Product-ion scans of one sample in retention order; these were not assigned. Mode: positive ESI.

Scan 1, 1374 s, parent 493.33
130.0466 <5>, 147.1173 <5>, 321.2387 <18>, 363.1710 <23>, 364.1732 <8>, 369.2973 <8>, 413.3244 <47>, 414.3248 <7>, 419.2338 <8>, 493.3274 <100>

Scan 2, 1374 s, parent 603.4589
291.1926 <35>, 292.1951 <7>, 313.2729 <3>, 347.2185 <11>, 348.2228 <1>, 603.4586 <100>

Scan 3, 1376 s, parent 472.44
73.0290 <19>, 81.0705 <13>, 83.0858 <13>, 97.1014 <17>, 104.0710 <39>, 111.1170 <16>, 437.3410 <11>, 440.4100 <38>, 453.2036 <12>, 472.4345 <100>

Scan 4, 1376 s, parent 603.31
291.1924 <100>, 292.1945 <15>, 313.2763 <4>, 347.2189 <34>, 348.2221 <4>, 603.3176 <79>

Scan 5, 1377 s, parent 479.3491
89.9122 <2>, 92.1072 <5>, 122.0146 <2>, 199.1497 <2>, 339.2290 <11>, 423.3760 <2>, 429.3731 <4>, 479.3496 <100>

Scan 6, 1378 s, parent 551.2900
89.0601 <3>, 123.1162 <2>, 150.8399 <2>, 301.9274 <3>, 346.0894 <2>, 404.2661 <3>, 533.2786 <100>, 534.2812 <38>, 551.2878 <56>

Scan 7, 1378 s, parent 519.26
92.1063 <15>, 104.1073 <43>, 105.1104 <6>, 146.9820 <15>, 459.2463 <38>, 460.2485 <6>, 477.3335 <21>, 478.3314 <5>, 479.3496 <100>, 519.2581 <100>

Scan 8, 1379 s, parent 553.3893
89.0601 <4>, 263.1984 <6>, 313.1800 <100>, 314.1836 <17>, 534.2809 <4>, 553.3972 <16>

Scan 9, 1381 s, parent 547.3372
74.0970 <12>, 90.9770 <5>, 479.3487 <100>, 480.3529 <37>

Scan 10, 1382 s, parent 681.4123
92.1060 <12>, 495.2607 <61>, 496.2682 <36>, 527.3132 <34>, 551.3268 <100>, 552.3329 <53>, 603.3787 <11>, 607.3900 <49>, 608.3963 <21>, 681.4097 <89>

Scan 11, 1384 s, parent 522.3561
184.0734 <9>, 369.2975 <8>, 453.2724 <8>, 472.3174 <24>, 473.3202 <7>, 480.3526 <100>, 481.3584 <31>, 490.3289 <26>, 491.3343 <4>, 522.3542 <29>

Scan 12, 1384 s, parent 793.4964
67.0829 <5>, 83.9009 <5>, 92.1066 <12>, 145.0346 <6>, 198.9739 <100>, 299.3501 <7>, 406.0891 <6>, 432.2520 <7>, 515.2676 <8>, 793.4960 <37>

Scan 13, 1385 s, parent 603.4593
74.0971 <6>, 109.9360 <1>, 200.0133 <1>, 291.1927 <36>, 292.1967 <5>, 313.2743 <1>, 333.3123 <1>, 347.2187 <10>, 348.2222 <1>, 603.4587 <100>

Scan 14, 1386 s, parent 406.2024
94.0656 <2>, 119.0600 <2>, 195.0913 <4>, 212.1180 <100>, 213.1214 <13>, 313.1442 <8>, 314.1461 <2>, 406.2027 <23>

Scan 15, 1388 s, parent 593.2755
89.0603 <1>, 133.0861 <2>, 146.9817 <2>, 164.9204 <1>, 181.9955 <2>, 472.2134 <1>, 533.2540 <51>, 534.2569 <17>, 593.2751 <100>

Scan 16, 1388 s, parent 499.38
85.0289 <28>, 92.0997 <2>, 158.9635 <6>, 181.9952 <5>, 226.9504 <8>, 315.2909 <6>, 439.3739 <4>, 440.3768 <2>, 468.3461 <14>, 499.3737 <100>

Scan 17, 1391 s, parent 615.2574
89.0600 <14>, 133.0858 <12>, 355.3198 <74>, 356.3230 <20>, 479.3458 <14>, 480.3504 <4>, 539.2405 <100>, 540.2440 <35>, 573.2717 <12>, 574.2734 <4>

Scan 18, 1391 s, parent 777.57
285.0080 <2>, 299.0620 <3>, 300.0625 <2>, 355.0694 <9>, 356.0690 <3>, 357.0643 <2>, 359.0279 <2>, 360.0283 <2>, 591.1570 <1>, 777.5672 <100>

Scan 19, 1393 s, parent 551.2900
89.0603 <4>, 483.3849 <6>, 509.3594 <100>, 510.3624 <46>, 511.3685 <10>, 533.2788 <51>, 534.2814 <19>, 551.2885 <26>

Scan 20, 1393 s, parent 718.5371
58.0660 <17>, 67.0549 <7>, 81.0705 <9>, 83.0863 <8>, 92.0999 <9>, 95.0862 <24>, 563.5031 <100>, 564.5034 <46>, 576.5075 <20>, 577.5148 <28>

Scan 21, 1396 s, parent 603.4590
74.0970 <9>, 92.1068 <3>, 154.9857 <1>, 291.1929 <30>, 292.1964 <6>, 293.7802 <1>, 331.9064 <1>, 342.3074 <1>, 347.2193 <13>, 603.4584 <100>

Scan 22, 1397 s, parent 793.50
198.9743 <46>, 384.8284 <2>, 424.2796 <3>, 511.2391 <4>, 577.5079 <3>, 603.5331 <19>, 604.5382 <18>, 616.3131 <3>, 659.1406 <4>, 793.4921 <100>

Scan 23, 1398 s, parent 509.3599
74.0971 <4>, 85.0289 <3>, 86.0968 <4>, 89.0603 <4>, 104.1073 <41>, 184.0731 <100>, 185.0768 <5>, 490.3292 <3>, 509.3586 <27>

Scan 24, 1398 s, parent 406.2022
94.0653 <3>, 195.0916 <5>, 212.1180 <100>, 213.1215 <15>, 313.1443 <9>, 406.2027 <24>

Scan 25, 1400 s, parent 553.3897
263.1975 <5>, 313.1800 <100>, 314.1833 <16>, 534.2810 <6>, 535.2836 <3>, 553.3884 <19>

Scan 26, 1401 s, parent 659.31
133.0855 <5>, 258.9101 <2>, 286.9898 <100>, 287.9908 <3>, 305.0008 <9>, 479.2523 <8>, 505.8490 <3>, 591.1638 <41>, 592.1652 <9>, 659.3121 <66>

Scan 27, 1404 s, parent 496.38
86.0969 <4>, 89.0601 <2>, 104.1073 <73>, 105.1105 <3>, 133.0859 <2>, 184.0731 <100>, 185.0767 <5>, 325.2732 <5>, 478.3282 <11>, 479.3317 <4>

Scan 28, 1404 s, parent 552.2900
263.1977 <4>, 313.1801 <100>, 533.2789 <31>, 534.2823 <14>, 535.2800 <5>, 552.2930 <7>

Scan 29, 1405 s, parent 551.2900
184.0733 <4>, 447.2839 <3>, 533.2787 <100>, 534.2823 <34>, 551.2891 <55>

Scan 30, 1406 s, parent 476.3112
72.0813 <3>, 89.0602 <3>, 93.0702 <2>, 307.1082 <3>, 339.2863 <2>, 363.1717 <9>, 364.1733 <3>, 419.2528 <100>, 420.2562 <26>, 459.3224 <8>

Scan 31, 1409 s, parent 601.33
89.0601 <2>, 95.0859 <3>, 98.9847 <3>, 104.1075 <2>, 155.0102 <18>, 267.2678 <2>, 317.0617 <2>, 341.3045 <100>, 342.3076 <23>

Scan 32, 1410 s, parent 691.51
109.1015 <2>, 135.1162 <2>, 184.0732 <2>, 237.2207 <2>, 239.2370 <5>, 280.2656 <2>, 549.4875 <100>, 550.4910 <55>, 551.4951 <14>

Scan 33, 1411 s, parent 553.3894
104.1074 <2>, 184.0732 <3>, 263.1975 <6>, 313.1803 <100>, 314.1834 <14>, 534.2817 <20>, 535.2817 <9>, 553.3870 <16>

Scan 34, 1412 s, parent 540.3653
71.0862 <3>, 89.0602 <24>, 104.0711 <16>, 104.1073 <88>, 133.0859 <18>, 177.1123 <4>, 184.0732 <100>, 185.0768 <4>, 522.3541 <10>, 540.3663 <13>

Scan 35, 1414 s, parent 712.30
120.9660 <5>, 164.0081 <13>, 316.9578 <5>, 334.9663 <11>, 355.3205 <23>, 372.9815 <9>, 390.9927 <100>, 391.9961 <13>, 671.2681 <18>, 672.2659 <6>

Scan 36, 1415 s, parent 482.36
76.0749 <6>, 89.0588 <13>, 104.1058 <59>, 133.0859 <12>, 184.0732 <46>, 283.1743 <10>, 327.2888 <100>, 328.2921 <27>, 341.3043 <10>, 482.3633 <85>

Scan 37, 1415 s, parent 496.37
86.0969 <4>, 104.1073 <69>, 105.1106 <4>, 184.0732 <100>, 185.0768 <5>, 325.2730 <3>, 478.3289 <10>, 479.3319 <4>

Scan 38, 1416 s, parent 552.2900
104.1073 <7>, 184.0731 <11>, 313.1802 <100>, 355.3204 <7>, 463.2130 <7>, 485.3433 <8>, 533.2786 <94>, 534.2819 <45>, 535.2802 <13>, 552.2908 <23>

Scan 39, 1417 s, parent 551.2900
104.1072 <8>, 184.0733 <14>, 355.3190 <7>, 463.2117 <10>, 506.2519 <7>, 509.3596 <2>, 533.2789 <100>, 534.2821 <35>, 551.2889 <47>

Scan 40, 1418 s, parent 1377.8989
495.3295 <2>, 513.3404 <4>, 691.4387 <10>, 692.4420 <3>, 709.4485 <23>, 710.4500 <6>, 887.5509 <4>, 1181.7823 <3>, 1375.8892 <5>, 1377.8971 <100>

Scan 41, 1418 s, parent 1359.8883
495.3276 <3>, 691.4375 <10>, 692.4379 <3>, 887.5488 <2>, 1075.6545 <3>, 1076.6554 <1>, 1116.6687 <2>, 1163.7819 <1>, 1357.8828 <2>, 1359.8866 <100>

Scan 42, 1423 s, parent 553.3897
104.1074 <20>, 184.0731 <18>, 232.9293 <7>, 250.9392 <4>, 313.1801 <100>, 314.1844 <16>, 463.2119 <4>, 534.2811 <36>, 535.2809 <14>, 553.3903 <19>

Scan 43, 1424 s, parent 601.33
89.0602 <4>, 95.0857 <3>, 98.9844 <2>, 104.1071 <3>, 133.0860 <2>, 155.0100 <19>, 267.2675 <2>, 317.0635 <3>, 341.3043 <100>, 342.3075 <24>

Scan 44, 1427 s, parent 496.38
86.0968 <4>, 104.1073 <77>, 105.1107 <4>, 184.0730 <100>, 185.0769 <4>, 325.2737 <6>, 478.3277 <11>, 479.3310 <3>

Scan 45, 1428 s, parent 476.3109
95.0859 <2>, 307.1083 <2>, 313.2729 <2>, 339.2867 <4>, 363.1716 <4>, 419.2528 <100>, 420.2563 <24>, 433.2311 <6>, 435.2203 <4>

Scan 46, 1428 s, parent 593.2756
86.0970 <5>, 89.0603 <4>, 104.1073 <95>, 105.1106 <4>, 184.0730 <4>, 489.2309 <4>, 533.2548 <13>, 534.2623 <4>, 546.2927 <4>, 593.2744 <100>

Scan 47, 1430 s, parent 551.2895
95.0862 <3>, 104.1073 <27>, 109.1011 <3>, 184.0730 <31>, 355.3194 <5>, 367.3202 <3>, 463.2117 <8>, 533.2788 <100>, 534.2822 <34>, 551.2894 <29>

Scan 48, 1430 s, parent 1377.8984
104.1074 <2>, 513.3447 <2>, 691.4421 <8>, 692.4449 <2>, 709.4469 <17>, 710.4553 <9>, 888.5529 <2>, 1316.5886 <2>, 1375.8770 <12>, 1377.8900 <100>

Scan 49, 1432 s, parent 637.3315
89.0603 <5>, 184.0736 <5>, 265.0075 <4>, 283.0185 <100>, 284.0214 <6>, 311.2577 <8>, 355.3201 <37>, 356.3238 <7>, 435.1812 <5>, 597.2338 <11>

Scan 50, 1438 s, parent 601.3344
57.0706 <4>, 85.1016 <4>, 89.0601 <6>, 95.0859 <4>, 97.1014 <4>, 98.9845 <4>, 133.0862 <4>, 155.0101 <21>, 341.3044 <100>, 342.3080 <23>

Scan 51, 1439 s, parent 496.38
86.0970 <4>, 104.1073 <71>, 105.1105 <4>, 184.0731 <100>, 185.0766 <6>, 299.2573 <3>, 325.2732 <6>, 355.2835 <11>, 478.3275 <10>, 479.3328 <3>

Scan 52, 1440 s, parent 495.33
86.0969 <4>, 104.1073 <76>, 184.0731 <100>, 355.2838 <5>, 478.3282 <12>, 495.3347 <7>

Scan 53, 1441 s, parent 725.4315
495.3286 <3>, 549.3224 <2>, 682.9355 <3>, 691.4380 <100>, 691.9397 <80>, 692.4415 <44>, 692.9402 <5>

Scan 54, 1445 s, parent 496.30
86.0969 <4>, 104.1072 <89>, 105.1104 <4>, 184.0731 <100>, 185.0765 <4>, 325.2722 <7>, 355.2819 <2>, 478.3281 <10>, 479.3310 <4>

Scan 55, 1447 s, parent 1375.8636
104.1074 <2>, 691.4381 <2>, 707.4169 <6>, 708.4229 <2>, 709.4495 <5>, 785.7254 <2>, 903.5244 <2>, 1091.2378 <1>, 1091.6208 <2>, 1375.8621 <100>

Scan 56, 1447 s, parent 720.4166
237.0094 <16>, 409.0237 <24>, 549.4873 <41>, 563.5027 <17>, 564.5068 <61>, 565.5125 <19>, 691.4384 <100>, 691.9404 <93>, 692.4409 <51>, 692.9425 <15>

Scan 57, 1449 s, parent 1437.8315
391.1559 <21>, 395.1136 <21>, 705.3668 <30>, 723.3767 <100>, 724.3757 <23>, 805.4162 <37>, 1359.8762 <11>, 1360.8857 <32>, 1361.8995 <10>, 1362.9030 <16>

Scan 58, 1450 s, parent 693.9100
123.0808 <5>, 149.1325 <4>, 183.1377 <4>, 223.1686 <9>, 316.9952 <4>, 393.1205 <4>, 491.2448 <15>, 509.2485 <7>, 653.2970 <100>, 654.3007 <29>

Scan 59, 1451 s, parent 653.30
92.1065 <10>, 104.1072 <4>, 133.0854 <5>, 184.0727 <6>, 280.9713 <4>, 316.9954 <12>, 491.2440 <17>, 509.2546 <18>, 613.1936 <5>, 653.2980 <100>

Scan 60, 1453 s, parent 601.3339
57.0706 <3>, 71.0864 <3>, 81.0703 <3>, 95.0860 <3>, 104.1072 <5>, 109.1016 <3>, 155.0104 <18>, 267.2696 <2>, 341.3042 <100>, 342.3074 <20>

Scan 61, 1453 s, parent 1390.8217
263.0352 <18>, 295.0617 <43>, 391.1532 <19>, 394.1073 <21>, 395.1142 <100>, 396.1191 <21>, 438.1325 <29>, 705.3665 <16>, 723.3715 <35>, 805.4227 <15>

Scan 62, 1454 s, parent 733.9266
107.9671 <36>, 237.0096 <4>, 409.0247 <8>, 683.4345 <3>, 691.4384 <100>, 691.9401 <83>, 692.4413 <46>, 692.9409 <10>

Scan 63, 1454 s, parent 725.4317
495.3275 <3>, 549.8225 <2>, 682.4321 <3>, 691.4381 <100>, 691.9397 <86>, 692.4410 <43>, 692.9453 <6>

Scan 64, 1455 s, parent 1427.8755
395.1134 <7>, 691.4324 <5>, 723.3736 <12>, 813.4691 <5>, 1359.8877 <100>, 1360.8907 <71>

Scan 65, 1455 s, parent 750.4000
138.9064 <20>, 140.9032 <15>, 295.1874 <8>, 495.3276 <8>, 577.5180 <34>, 578.5220 <20>, 691.4379 <100>, 691.9393 <92>, 692.4405 <42>, 692.9411 <17>

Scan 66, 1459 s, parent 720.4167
237.0103 <9>, 495.3277 <9>, 549.4854 <23>, 563.5066 <8>, 564.5062 <24>, 565.5106 <10>, 691.4369 <100>, 691.9398 <83>, 692.4404 <71>, 692.9443 <20>

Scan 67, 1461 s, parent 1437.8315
287.0941 <9>, 367.1590 <9>, 391.1556 <11>, 395.1143 <12>, 705.3625 <28>, 723.3748 <100>, 724.3780 <24>, 805.4135 <21>, 1360.8732 <22>, 1361.8822 <21>

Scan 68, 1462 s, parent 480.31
71.0861 <3>, 76.0762 <4>, 97.0290 <3>, 104.1073 <10>, 155.0099 <3>, 168.0783 <12>, 325.2732 <100>, 325.3117 <4>, 326.2763 <22>, 339.2912 <6>

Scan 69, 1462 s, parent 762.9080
107.9669 <22>, 165.9243 <26>, 409.0233 <13>, 536.2502 <6>, 575.5018 <79>, 691.4385 <100>, 691.9407 <79>, 692.4442 <45>, 707.4002 <22>, 708.4071 <8>

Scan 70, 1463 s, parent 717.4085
563.5024 <39>, 575.5022 <28>, 576.5072 <14>, 577.5154 <11>, 691.4380 <100>, 691.9398 <54>, 692.4428 <22>, 699.4227 <6>, 707.4013 <15>, 708.4059 <9>

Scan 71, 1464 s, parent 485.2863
57.0707 <4>, 83.0861 <2>, 85.1017 <2>, 92.1062 <5>, 95.0858 <5>, 104.1072 <6>, 155.0097 <7>, 184.0733 <4>, 313.2731 <100>, 314.2766 <25>

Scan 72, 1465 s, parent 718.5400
495.3272 <6>, 563.5032 <48>, 564.5047 <20>, 576.5050 <12>, 577.5153 <10>, 691.4387 <100>, 691.9401 <63>, 692.4415 <47>, 692.9393 <14>, 707.4016 <11>

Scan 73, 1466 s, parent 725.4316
495.3296 <3>, 549.3230 <3>, 691.4382 <100>, 691.9399 <91>, 692.4411 <47>, 692.9391 <7>

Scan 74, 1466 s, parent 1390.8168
263.0369 <11>, 295.0618 <29>, 345.0780 <10>, 394.1080 <26>, 395.1141 <100>, 396.1193 <21>, 438.1328 <23>, 705.3628 <18>, 723.3754 <39>, 805.4136 <17>

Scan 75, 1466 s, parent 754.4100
373.1790 <4>, 423.2028 <17>, 423.7057 <5>, 493.7479 <8>, 691.4384 <100>, 691.9389 <68>, 692.4429 <34>, 707.4054 <14>, 707.9036 <5>, 708.4041 <11>

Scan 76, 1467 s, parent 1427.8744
395.1163 <18>, 396.1194 <5>, 438.1343 <4>, 691.4363 <4>, 723.3761 <26>, 724.3715 <10>, 805.4160 <4>, 1031.5327 <4>, 1359.8855 <100>, 1360.8904 <75>

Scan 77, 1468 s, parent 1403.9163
104.1075 <4>, 134.9446 <3>, 495.3267 <3>, 519.8452 <3>, 673.4661 <5>, 691.4410 <9>, 735.4722 <5>, 794.1536 <3>, 1177.7203 <3>, 1403.9154 <100>

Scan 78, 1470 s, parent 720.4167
237.0098 <6>, 409.0243 <4>, 495.3288 <6>, 549.4874 <8>, 564.5054 <11>, 691.4378 <100>, 691.9398 <78>, 692.4415 <40>, 692.9454 <10>, 693.4434 <4>

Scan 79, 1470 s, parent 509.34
86.0969 <3>, 104.1073 <33>, 184.0731 <100>, 492.3441 <8>

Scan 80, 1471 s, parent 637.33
73.0290 <4>, 81.0705 <3>, 89.0602 <4>, 163.0906 <3>, 283.0182 <100>, 311.2578 <24>, 355.3200 <35>, 356.3231 <5>, 362.0103 <3>, 597.2277 <3>

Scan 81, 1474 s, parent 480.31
76.0765 <4>, 104.1071 <14>, 155.0103 <4>, 168.0777 <9>, 182.0469 <3>, 325.2728 <100>, 326.2750 <29>, 339.2882 <5>, 360.7633 <3>, 461.4275 <4>

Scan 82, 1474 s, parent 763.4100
107.9671 <17>, 165.9252 <24>, 167.9218 <5>, 409.0229 <5>, 575.5024 <46>, 691.4382 <100>, 691.9398 <75>, 692.4396 <41>, 707.3958 <8>, 744.9138 <9>

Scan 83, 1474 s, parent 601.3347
57.0706 <3>, 71.0862 <3>, 92.0991 <3>, 95.0856 <2>, 98.9847 <2>, 104.1074 <9>, 155.0103 <22>, 341.3044 <100>, 342.3080 <23>

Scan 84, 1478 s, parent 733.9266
107.9671 <37>, 237.0091 <2>, 391.0141 <3>, 409.0272 <11>, 682.4296 <3>, 682.9285 <3>, 691.4381 <100>, 691.9396 <78>, 692.4418 <45>, 692.9388 <9>

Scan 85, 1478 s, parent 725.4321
307.2252 <3>, 363.1764 <2>, 390.8995 <2>, 691.4380 <100>, 691.9410 <60>, 692.4429 <31>, 692.9428 <3>

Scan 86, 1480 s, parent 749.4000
138.9063 <24>, 140.9041 <4>, 184.0729 <4>, 419.8185 <4>, 577.5195 <26>, 578.5247 <11>, 691.4373 <100>, 691.9413 <84>, 692.4386 <27>, 707.3906 <5>

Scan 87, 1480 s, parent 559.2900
81.0708 <3>, 98.9844 <3>, 109.1016 <5>, 116.9999 <2>, 155.0101 <12>, 261.0361 <4>, 299.2571 <100>, 300.2608 <24>, 325.7021 <3>, 332.6821 <3>

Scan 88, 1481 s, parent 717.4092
563.5023 <36>, 575.5013 <28>, 576.5065 <20>, 577.5139 <11>, 691.4369 <100>, 691.9405 <64>, 692.4426 <18>, 699.4184 <5>, 707.3976 <11>, 708.4111 <6>

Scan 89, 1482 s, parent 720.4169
237.0088 <5>, 329.0604 <4>, 409.0203 <6>, 495.3300 <5>, 549.4897 <16>, 563.5043 <5>, 564.5087 <14>, 691.4389 <100>, 691.9401 <73>, 692.4420 <53>

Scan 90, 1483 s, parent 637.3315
73.0292 <4>, 80.9484 <4>, 283.0186 <100>, 311.2583 <30>, 312.2597 <7>, 355.3202 <33>, 380.7114 <4>, 435.1818 <5>, 576.0011 <5>, 637.3251 <5>

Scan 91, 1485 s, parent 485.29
57.0707 <3>, 71.0862 <3>, 81.0704 <2>, 95.0861 <4>, 104.1075 <2>, 109.1012 <3>, 155.0100 <6>, 257.2480 <2>, 313.2733 <100>, 314.2770 <24>

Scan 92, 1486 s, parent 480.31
76.0766 <4>, 92.0994 <7>, 104.1070 <7>, 129.9909 <4>, 168.0781 <6>, 313.9247 <4>, 325.2730 <100>, 326.2776 <30>, 339.2886 <6>, 366.1835 <4>

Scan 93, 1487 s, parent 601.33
104.1070 <9>, 109.1009 <3>, 128.8493 <2>, 155.0106 <19>, 317.3461 <2>, 341.3046 <100>, 342.3083 <33>, 356.0650 <2>

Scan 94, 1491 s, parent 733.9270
107.9671 <36>, 306.7652 <3>, 321.8535 <2>, 391.0130 <3>, 409.0241 <3>, 682.4420 <3>, 691.4377 <92>, 691.9405 <100>, 692.4400 <48>, 692.9440 <9>

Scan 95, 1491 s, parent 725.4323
337.8612 <5>, 378.4091 <5>, 459.7202 <5>, 596.2890 <7>, 691.4361 <100>, 691.9368 <65>, 692.4395 <42>, 692.9376 <20>

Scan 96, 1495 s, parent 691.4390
107.0857 <9>, 223.1696 <10>, 323.9104 <6>, 349.2760 <6>, 549.4856 <31>, 550.4889 <12>, 551.4951 <11>, 569.3450 <6>, 584.9567 <7>, 691.4390 <100>

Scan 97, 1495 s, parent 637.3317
70.9637 <5>, 73.0289 <7>, 171.0546 <6>, 178.2005 <5>, 258.8323 <6>, 273.2293 <6>, 283.0180 <100>, 311.2567 <42>, 355.3203 <54>, 468.8985 <8>

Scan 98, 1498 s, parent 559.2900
95.0863 <4>, 123.1163 <4>, 155.0102 <17>, 299.2571 <100>, 300.2612 <18>, 356.3790 <5>, 365.8192 <4>, 375.3486 <5>, 469.7857 <5>, 523.6830 <4>

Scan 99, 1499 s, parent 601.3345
71.0865 <5>, 92.0999 <14>, 104.1073 <8>, 155.0104 <24>, 266.7981 <5>, 341.3053 <100>, 342.3076 <41>, 343.6900 <6>, 350.9538 <6>, 443.4629 <5>

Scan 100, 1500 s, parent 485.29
71.0862 <3>, 75.0472 <3>, 83.0857 <4>, 92.1064 <5>, 104.1072 <3>, 109.1011 <4>, 155.0104 <4>, 210.0257 <3>, 313.2731 <100>, 314.2760 <25>

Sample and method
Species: Theonella swinhoei
Instrument: Q Exactive
Preparation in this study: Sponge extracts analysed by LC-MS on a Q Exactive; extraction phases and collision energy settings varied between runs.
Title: Theonella swinhoei (white chemotype)
